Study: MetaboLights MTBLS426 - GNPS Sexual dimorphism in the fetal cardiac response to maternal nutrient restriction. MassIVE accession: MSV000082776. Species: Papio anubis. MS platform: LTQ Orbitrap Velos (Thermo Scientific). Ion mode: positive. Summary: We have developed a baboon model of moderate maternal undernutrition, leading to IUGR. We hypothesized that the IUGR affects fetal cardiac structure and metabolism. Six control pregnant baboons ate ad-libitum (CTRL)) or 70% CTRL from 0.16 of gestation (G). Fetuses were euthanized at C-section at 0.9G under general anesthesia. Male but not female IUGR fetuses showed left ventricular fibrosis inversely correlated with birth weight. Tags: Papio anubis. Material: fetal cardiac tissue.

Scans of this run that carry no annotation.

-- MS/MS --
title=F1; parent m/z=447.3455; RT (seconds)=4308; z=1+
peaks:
{289.099, 100}
{141.030, 86}
{307.170, 35}
{85.048, 26}
{99.050, 21}
{148.942, 6}

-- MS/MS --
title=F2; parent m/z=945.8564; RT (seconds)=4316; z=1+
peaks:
{928.135, 100}
{929.168, 69}
{643.800, 21}
{644.866, 19}
{927.179, 17}
{594.698, 16}
{630.840, 16}
{642.847, 13}
{595.847, 11}
{910.275, 9}
{671.877, 9}
{657.905, 8}
{601.768, 8}
{645.813, 8}
{621.680, 8}
{622.779, 8}
{647.935, 8}
{656.822, 8}
{658.924, 7}
{605.721, 7}
{623.773, 7}
{629.810, 6}
{631.792, 6}
{593.530, 6}
{886.108, 6}
{624.718, 6}
{316.388, 5}
{911.043, 5}

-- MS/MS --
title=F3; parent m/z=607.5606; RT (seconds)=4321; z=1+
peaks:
{267.247, 100}
{265.262, 75}
{266.253, 71}
{249.236, 25}
{268.232, 25}
{248.242, 18}
{247.255, 18}
{532.658, 17}
{342.357, 15}
{137.055, 14}
{321.286, 13}
{341.322, 13}
{322.335, 13}
{151.078, 13}
{135.027, 10}
{323.306, 9}
{165.101, 9}
{325.373, 7}
{149.058, 7}
{193.163, 5}
{533.676, 5}
{550.677, 5}
{179.085, 4}
{163.104, 4}

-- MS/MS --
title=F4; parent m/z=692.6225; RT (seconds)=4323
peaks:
{675.726, 100}
{370.424, 76}
{674.885, 62}
{657.836, 11}
{656.735, 11}
{632.871, 10}
{551.747, 10}
{646.981, 8}
{673.953, 7}
{577.682, 7}
{684.347, 7}
{634.599, 6}
{490.668, 6}
{660.785, 6}
{676.650, 6}
{647.940, 5}
{566.303, 5}
{483.670, 5}
{619.379, 5}
{184.097, 5}
{650.812, 4}
{649.771, 4}
{258.921, 4}
{421.454, 4}

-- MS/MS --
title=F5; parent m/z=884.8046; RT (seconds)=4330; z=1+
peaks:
{628.633, 100}
{600.619, 75}
{627.617, 42}
{599.597, 37}
{868.906, 13}
{240.238, 9}
{268.260, 8}
{601.623, 7}
{269.305, 5}
{629.627, 5}
{602.659, 5}

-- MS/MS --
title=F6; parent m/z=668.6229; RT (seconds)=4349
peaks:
{370.430, 100}
{371.426, 71}
{369.404, 36}
{650.703, 24}
{651.732, 13}
{610.776, 6}
{623.482, 4}
{659.960, 4}

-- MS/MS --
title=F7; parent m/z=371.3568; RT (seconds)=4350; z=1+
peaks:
{244.190, 100}
{260.256, 60}
{288.285, 58}
{258.229, 54}
{216.138, 50}
{245.209, 46}
{243.202, 44}
{274.268, 44}
{162.057, 43}
{259.254, 42}
{204.193, 39}
{289.273, 39}
{261.261, 36}
{190.153, 34}
{149.062, 32}
{135.046, 31}
{230.199, 31}
{148.062, 30}
{136.051, 29}
{161.081, 28}
{203.254, 27}
{215.141, 26}
{248.259, 26}
{176.138, 25}
{205.245, 25}
{163.077, 25}
{147.072, 25}
{220.192, 24}

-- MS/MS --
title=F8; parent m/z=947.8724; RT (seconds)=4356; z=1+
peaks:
{930.024, 100}
{930.914, 76}
{674.693, 68}
{626.696, 61}
{646.626, 55}
{648.757, 50}
{647.793, 50}
{690.929, 47}
{663.868, 44}
{649.704, 43}
{929.125, 37}
{645.785, 36}
{603.673, 35}
{602.707, 32}
{623.614, 31}
{673.775, 29}
{605.759, 28}
{635.898, 27}
{662.822, 26}
{691.870, 23}
{719.832, 23}
{650.775, 22}
{677.681, 22}
{631.610, 22}
{628.707, 21}
{625.721, 21}
{889.085, 21}
{688.802, 21}

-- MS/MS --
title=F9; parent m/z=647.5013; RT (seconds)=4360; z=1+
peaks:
{361.312, 100}
{389.320, 83}
{269.216, 38}
{177.109, 33}
{259.201, 31}
{403.343, 16}
{189.121, 10}
{629.644, 8}
{343.399, 4}

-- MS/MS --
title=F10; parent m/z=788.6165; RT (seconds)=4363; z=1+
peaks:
{184.061, 100}
{185.035, 7}
{729.695, 7}
{770.910, 6}

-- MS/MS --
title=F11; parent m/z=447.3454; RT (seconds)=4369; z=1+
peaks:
{289.155, 100}
{141.069, 82}
{307.175, 42}
{85.043, 24}
{99.048, 23}
{148.930, 8}
{287.982, 5}

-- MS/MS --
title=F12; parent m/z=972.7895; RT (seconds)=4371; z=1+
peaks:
{673.771, 100}
{651.677, 96}
{956.035, 95}
{650.720, 76}
{603.637, 64}
{671.723, 58}
{685.736, 43}
{675.818, 42}
{699.789, 40}
{649.666, 35}
{591.653, 34}
{589.661, 23}
{687.769, 18}
{575.600, 13}
{938.151, 9}
{648.714, 9}
{954.912, 8}
{605.784, 8}
{577.721, 7}
{659.651, 6}
{601.829, 6}
{617.689, 6}
{647.685, 5}
{259.274, 5}
{701.837, 4}

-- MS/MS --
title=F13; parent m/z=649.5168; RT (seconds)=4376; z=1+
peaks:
{363.392, 100}
{391.400, 88}
{177.156, 33}
{259.247, 32}
{269.271, 29}
{261.326, 17}
{403.380, 16}
{405.425, 16}
{361.354, 12}
{189.158, 9}
{205.193, 6}
{343.416, 5}
{631.741, 5}
{191.182, 4}
{163.093, 4}

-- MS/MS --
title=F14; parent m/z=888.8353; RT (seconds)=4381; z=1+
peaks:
{603.648, 100}
{871.896, 39}
{589.593, 31}
{591.697, 23}
{871.024, 22}
{601.732, 21}
{268.310, 18}
{631.714, 11}
{605.689, 10}
{606.662, 9}
{870.128, 8}
{615.741, 8}
{575.639, 7}
{828.906, 7}
{830.681, 7}
{604.678, 5}
{504.447, 5}
{853.779, 5}
{579.577, 5}

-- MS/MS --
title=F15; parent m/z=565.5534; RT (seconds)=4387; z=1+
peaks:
{547.611, 100}
{309.377, 82}
{548.623, 34}
{239.250, 20}
{169.211, 17}
{197.162, 13}
{505.554, 13}
{127.099, 11}
{507.453, 11}
{530.395, 11}
{299.374, 11}
{529.652, 8}
{211.113, 8}
{506.558, 8}
{183.200, 7}
{308.320, 7}
{519.687, 6}
{123.133, 5}
{546.738, 5}
{522.672, 5}
{427.436, 4}
{411.295, 4}
{135.064, 4}
{125.137, 4}
{263.220, 4}

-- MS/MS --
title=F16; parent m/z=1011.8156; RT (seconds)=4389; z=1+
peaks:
{690.801, 100}
{995.041, 90}
{689.823, 43}
{710.759, 22}
{628.656, 16}
{664.776, 15}
{627.665, 11}
{738.792, 11}
{626.623, 10}
{709.737, 10}
{994.345, 9}
{287.210, 8}
{625.662, 8}
{663.773, 7}
{712.739, 5}
{976.941, 5}

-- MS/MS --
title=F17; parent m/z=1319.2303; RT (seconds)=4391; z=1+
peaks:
{1302.429, 100}
{1260.318, 46}
{860.506, 27}
{634.132, 26}
{1245.505, 19}
{1284.734, 18}
{1261.613, 18}
{1031.947, 17}
{708.764, 17}
{952.195, 16}
{698.976, 15}
{1070.181, 15}
{1093.389, 15}
{864.110, 14}
{1219.403, 13}
{1082.296, 12}
{1129.025, 11}
{725.056, 10}
{1161.260, 10}
{561.378, 9}
{799.755, 9}
{1274.573, 9}
{1135.950, 8}
{950.790, 7}
{1267.531, 7}
{1242.586, 6}
{833.872, 6}
{1060.623, 5}

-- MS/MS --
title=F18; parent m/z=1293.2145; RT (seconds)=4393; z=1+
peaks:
{1275.391, 100}
{1274.422, 24}
{1258.489, 21}
{1276.449, 20}
{1041.263, 20}
{933.398, 17}
{1247.548, 15}
{1233.528, 15}
{1235.574, 15}
{1257.627, 14}
{952.958, 13}
{1238.366, 12}
{485.763, 12}
{987.750, 12}
{1215.323, 12}
{1082.018, 11}
{983.102, 11}
{1040.099, 10}
{927.916, 10}
{1281.992, 10}
{870.209, 10}
{1219.825, 10}
{1012.190, 9}
{1231.430, 9}
{1195.299, 9}
{686.000, 9}
{432.182, 9}
{582.753, 8}

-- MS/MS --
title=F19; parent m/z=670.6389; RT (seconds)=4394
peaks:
{653.716, 100}
{652.736, 94}
{370.427, 39}
{610.702, 21}
{397.467, 18}
{303.278, 12}
{496.465, 12}
{583.641, 11}
{643.674, 10}
{649.267, 10}
{594.632, 10}
{617.939, 10}
{547.597, 10}
{425.446, 9}
{523.678, 9}
{537.586, 9}
{611.872, 9}
{639.748, 8}
{635.648, 8}
{542.322, 8}
{540.320, 8}
{532.725, 7}
{561.562, 7}
{482.545, 7}
{389.859, 7}
{530.891, 7}
{555.588, 7}
{552.682, 7}

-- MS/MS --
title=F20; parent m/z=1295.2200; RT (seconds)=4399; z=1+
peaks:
{1277.654, 100}
{1043.159, 29}
{1044.303, 29}
{1061.187, 26}
{1042.407, 25}
{1114.372, 25}
{1259.975, 25}
{888.641, 21}
{1060.174, 21}
{1059.280, 20}
{956.049, 17}
{1278.599, 16}
{1062.060, 16}
{1276.842, 15}
{856.628, 15}
{1134.476, 15}
{1249.772, 14}
{892.041, 14}
{1191.216, 14}
{1221.375, 14}
{1207.596, 13}
{1256.758, 13}
{1251.339, 13}
{1183.148, 13}
{1039.381, 13}
{1076.972, 12}
{1085.054, 12}
{969.862, 12}

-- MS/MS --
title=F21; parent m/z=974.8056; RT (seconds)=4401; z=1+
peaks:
{675.824, 100}
{673.779, 50}
{653.745, 49}
{605.730, 44}
{591.690, 43}
{701.835, 41}
{651.718, 40}
{577.697, 38}
{652.731, 38}
{958.167, 30}
{687.824, 29}
{603.723, 23}
{650.718, 16}
{649.756, 10}
{661.837, 10}
{703.943, 8}
{677.914, 7}
{689.855, 6}
{619.817, 5}
{956.931, 4}

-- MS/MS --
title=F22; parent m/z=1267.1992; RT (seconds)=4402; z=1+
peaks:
{1249.485, 100}
{1172.081, 58}
{1226.117, 43}
{1232.883, 42}
{1221.529, 42}
{1250.603, 32}
{986.160, 31}
{958.687, 29}
{1248.734, 27}
{1260.576, 25}
{754.343, 23}
{928.877, 23}
{1223.594, 22}
{708.606, 21}
{1251.474, 21}
{946.240, 20}
{1152.020, 18}
{764.054, 18}
{1178.790, 18}
{660.989, 18}
{1225.232, 17}
{1118.263, 16}
{1208.693, 16}
{1175.609, 15}
{1159.223, 15}
{1013.016, 15}
{670.669, 14}
{1231.517, 14}

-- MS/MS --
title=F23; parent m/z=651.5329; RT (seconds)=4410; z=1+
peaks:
{405.337, 100}
{261.234, 99}
{363.361, 67}
{205.118, 38}
{165.083, 20}
{151.065, 19}
{191.139, 19}
{307.258, 18}
{177.087, 17}
{364.380, 14}
{179.080, 14}
{365.366, 13}
{393.382, 12}
{149.124, 12}
{392.405, 12}
{163.148, 12}
{633.744, 9}
{259.118, 9}
{391.424, 9}
{341.407, 8}
{260.268, 7}
{271.176, 7}
{137.018, 6}
{269.240, 6}
{634.672, 4}
{270.259, 4}
{189.102, 4}

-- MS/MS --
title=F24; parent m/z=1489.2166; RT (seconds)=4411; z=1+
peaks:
{1472.482, 100}
{1238.930, 29}
{948.177, 23}
{1432.719, 22}
{1473.432, 16}
{499.355, 15}
{876.372, 15}
{1204.505, 14}
{930.212, 13}
{1306.692, 11}
{1349.553, 11}
{1431.946, 9}
{1419.032, 9}
{1427.704, 9}
{1233.479, 9}
{746.879, 8}
{1401.970, 8}
{1361.437, 7}
{1206.800, 7}
{1348.531, 6}
{618.482, 6}
{529.760, 4}
{648.620, 4}

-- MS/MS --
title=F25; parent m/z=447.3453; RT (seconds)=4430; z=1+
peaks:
{289.163, 100}
{141.131, 87}
{307.266, 33}
{85.102, 25}
{99.104, 20}
{149.016, 8}

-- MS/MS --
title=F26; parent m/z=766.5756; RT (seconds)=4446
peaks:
{184.033, 100}
{625.681, 82}
{526.474, 13}
{707.704, 11}
{749.708, 7}

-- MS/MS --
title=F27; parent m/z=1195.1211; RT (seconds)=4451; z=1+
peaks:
{1178.324, 100}
{1177.367, 56}
{785.544, 51}
{841.463, 20}
{252.318, 14}
{818.144, 13}
{897.400, 13}
{269.225, 11}
{953.712, 11}
{659.896, 10}
{563.193, 9}
{475.578, 9}
{955.552, 9}
{952.616, 9}
{577.565, 8}
{1148.464, 8}
{731.354, 8}
{1138.646, 8}
{1149.312, 8}
{1159.432, 8}
{721.804, 7}
{903.943, 7}
{729.364, 7}
{359.412, 7}
{1143.392, 7}
{891.182, 7}
{1066.511, 7}
{749.970, 7}

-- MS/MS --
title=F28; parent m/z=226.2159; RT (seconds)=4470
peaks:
{208.178, 100}
{180.220, 11}
{209.269, 11}
{155.145, 10}
{141.169, 9}
{185.108, 8}
{100.112, 6}

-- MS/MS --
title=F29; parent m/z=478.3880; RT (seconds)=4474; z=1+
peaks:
{460.531, 100}
{461.518, 83}
{337.347, 18}
{459.547, 18}
{470.146, 16}
{420.462, 15}
{462.539, 15}
{450.506, 14}
{419.406, 12}
{423.403, 11}
{391.375, 11}
{220.181, 11}
{347.379, 9}
{359.652, 9}
{437.437, 9}
{421.479, 9}
{442.517, 8}
{448.071, 7}
{402.200, 7}
{404.322, 7}
{469.164, 7}
{432.289, 6}
{389.296, 6}
{451.542, 6}
{149.038, 6}
{344.379, 6}
{443.763, 5}
{384.366, 5}

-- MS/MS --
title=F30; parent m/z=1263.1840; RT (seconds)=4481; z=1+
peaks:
{1246.338, 100}
{1022.344, 8}
{749.885, 6}
{1090.323, 5}
{667.888, 4}
{1164.369, 4}
{1244.624, 4}
